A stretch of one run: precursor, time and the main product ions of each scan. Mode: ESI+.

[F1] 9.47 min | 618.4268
m/z (Th):
87.0437 218.9636 219.1722 242.9915 261.1646 264.2688 286.9947 337.1240 340.3069 615.5857
Relative intensity:
44 45 100 45 38 47 42 36 35 62

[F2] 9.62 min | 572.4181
m/z (Th):
95.0848 173.0820 229.8887 265.2375 284.2631 299.2596 410.4362 433.3605 457.2520 572.4220
Relative intensity:
34 30 31 28 26 26 26 31 44 100

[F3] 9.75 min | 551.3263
m/z (Th):
176.0679 181.1339 218.1437 249.1438 264.2742 282.2840 298.3410 310.9538 543.7632 551.3264
Relative intensity:
8 8 8 8 9 8 11 8 9 100

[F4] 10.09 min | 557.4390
m/z (Th):
253.1380 279.1153 282.2725 311.2972 341.3563 352.7918 430.3120 458.3044 544.1801 557.4368
Relative intensity:
15 15 14 15 14 17 16 18 14 100

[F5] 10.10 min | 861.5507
m/z (Th):
415.1761 416.1785 471.2374 472.2416 527.3015 528.3031 563.2243 581.2417 619.2826 675.3534
Relative intensity:
83 23 100 28 93 35 26 42 23 23

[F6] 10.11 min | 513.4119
m/z (Th):
211.1337 232.7852 257.2661 289.7861 299.1976 313.1974 336.7952 366.7911 469.3045 513.4128
Relative intensity:
5 5 5 5 6 6 5 6 5 100

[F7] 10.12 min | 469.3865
m/z (Th):
80.9469 95.0877 114.0894 134.0636 163.0730 249.0526 252.1744 305.1238 312.3223 469.3855
Relative intensity:
5 5 6 6 5 5 5 5 5 100

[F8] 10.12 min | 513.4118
m/z (Th):
182.7910 250.1235 293.7897 408.7829 411.2745 413.4947 453.7816 469.3498 511.4015 513.4104
Relative intensity:
11 11 14 17 11 13 11 12 16 100

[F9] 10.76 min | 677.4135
m/z (Th):
257.2060 292.2976 377.3136 382.3609 578.5204 579.5488 591.3519 617.5110 646.9240 677.4079
Relative intensity:
17 17 17 17 18 24 16 19 22 100

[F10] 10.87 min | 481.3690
m/z (Th):
182.8932 256.2695 263.1972 289.1811 312.2009 313.1789 315.1729 358.2381 389.2207 481.3703
Relative intensity:
10 12 50 9 11 22 10 10 9 100

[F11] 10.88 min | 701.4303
m/z (Th):
124.0878 184.0721 219.1902 242.2887 287.6889 390.1783 553.3868 698.4500 698.8029 701.4310
Relative intensity:
7 8 6 7 7 7 9 8 7 100

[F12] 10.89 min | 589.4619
m/z (Th):
223.2052 291.1985 309.3299 310.3118 380.6875 421.8314 543.4623 561.4172 587.3274 587.5507
Relative intensity:
14 16 13 25 12 13 17 15 22 100

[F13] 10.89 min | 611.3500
m/z (Th):
263.1964 282.2808 283.2657 313.1787 314.1826 553.3944 554.3921 555.3945 609.3325 609.5056
Relative intensity:
21 9 13 100 30 97 40 17 23 15

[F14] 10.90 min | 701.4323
m/z (Th):
85.1036 137.1355 166.0945 298.2740 313.1784 314.2226 468.3241 553.3882 555.4033 701.4302
Relative intensity:
13 14 13 12 12 13 12 12 11 100

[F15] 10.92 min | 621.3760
m/z (Th):
247.9365 282.2796 313.1801 314.1830 540.0110 553.3875 554.3871 618.6031 619.3655 619.5906
Relative intensity:
11 12 100 22 20 42 36 12 47 13

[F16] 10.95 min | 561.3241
m/z (Th):
191.0217 192.9580 310.3046 328.0851 330.1010 365.1246 515.3216 559.3806 559.5118 561.3229
Relative intensity:
18 21 22 16 19 16 22 77 56 100

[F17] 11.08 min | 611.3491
m/z (Th):
313.1803 314.1811 315.1820 353.3672 429.2943 553.3164 553.3902 554.3945 555.3867 609.3434
Relative intensity:
100 26 22 9 8 14 67 24 24 24

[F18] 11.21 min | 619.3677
m/z (Th):
262.2568 264.2704 341.3498 344.9807 362.3061 466.9748 539.9960 540.0274 616.5849 619.3737
Relative intensity:
44 39 29 30 37 31 44 32 28 100

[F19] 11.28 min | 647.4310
m/z (Th):
149.1283 252.2691 264.0182 264.2694 282.2780 582.3698 591.3638 628.6155 644.5184 647.4295
Relative intensity:
16 25 15 100 40 17 21 24 15 17

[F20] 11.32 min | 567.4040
m/z (Th):
244.8604 264.2692 281.2914 282.2781 283.2813 299.2972 310.3128 311.3127 313.1765 327.1962
Relative intensity:
17 96 22 100 34 24 93 58 67 53

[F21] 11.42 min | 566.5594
m/z (Th):
264.2667 281.2968 282.2748 283.2835 284.2936 299.3070 309.3248 310.3114 311.3165 312.3289
Relative intensity:
56 18 100 30 17 26 21 90 25 24

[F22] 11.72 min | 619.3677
m/z (Th):
165.9210 264.2633 282.2761 455.9959 475.9931 477.0199 479.1279 530.3676 617.3442 619.3677
Relative intensity:
13 18 16 13 13 13 13 15 13 100

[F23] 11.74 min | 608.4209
m/z (Th):
87.0437 208.9531 224.2516 226.9837 264.2706 376.3132 568.9733 576.3705 589.3810 608.4204
Relative intensity:
2 2 2 2 2 2 2 2 2 100

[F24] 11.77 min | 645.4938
m/z (Th):
128.9554 133.0867 221.1371 227.1426 255.2365 264.2713 279.2258 282.2809 337.2302 608.4211
Relative intensity:
12 15 13 15 13 25 13 20 19 100

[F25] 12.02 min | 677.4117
m/z (Th):
82.9423 105.0684 107.9673 216.9235 258.1913 261.1736 292.2946 322.1428 619.5563 677.4121
Relative intensity:
36 23 25 23 19 20 30 20 21 100

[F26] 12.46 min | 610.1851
m/z (Th):
149.0444 239.0946 281.0521 285.0085 286.0133 299.0644 355.0708 356.0724 357.0642 418.9982
Relative intensity:
20 33 32 41 20 17 100 22 22 23

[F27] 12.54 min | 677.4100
m/z (Th):
97.1038 310.2970 340.9935 389.2565 435.2962 482.9775 499.0280 585.5178 607.4024 677.4103
Relative intensity:
21 15 14 13 13 13 14 14 16 100

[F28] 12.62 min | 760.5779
m/z (Th):
81.9655 145.0820 167.9798 184.0722 327.2207 552.4952 560.9236 631.5178 757.5176 760.5870
Relative intensity:
9 10 17 100 10 11 10 10 10 10

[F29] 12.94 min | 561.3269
m/z (Th):
259.1132 288.1178 357.1710 371.2371 457.2873 515.3184 520.4758 559.3003 559.3820 561.3276
Relative intensity:
18 17 20 15 22 37 15 15 91 100

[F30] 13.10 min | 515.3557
m/z (Th):
79.0657 124.0920 135.0042 150.9765 228.2279 256.2658 304.9811 336.8061 469.3139 515.3537
Relative intensity:
15 16 15 14 15 18 15 14 22 100

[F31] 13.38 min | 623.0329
m/z (Th):
246.0031 264.2616 396.9764 414.9669 445.9812 455.9849 475.9890 540.0076 541.0044 623.0345
Relative intensity:
32 24 25 26 24 26 45 100 28 100

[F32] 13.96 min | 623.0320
m/z (Th):
292.9353 393.9724 413.9727 455.9891 475.9923 477.9834 540.0072 541.0103 558.0191 623.0338
Relative intensity:
17 25 15 20 31 21 100 16 25 84

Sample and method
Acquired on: maXis
Study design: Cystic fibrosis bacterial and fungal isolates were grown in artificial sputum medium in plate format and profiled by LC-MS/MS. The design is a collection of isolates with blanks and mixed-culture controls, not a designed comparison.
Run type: blank
Dataset: CF Strains ASM Media
Tags: Cystic Fibrosis, isolates, pathogen
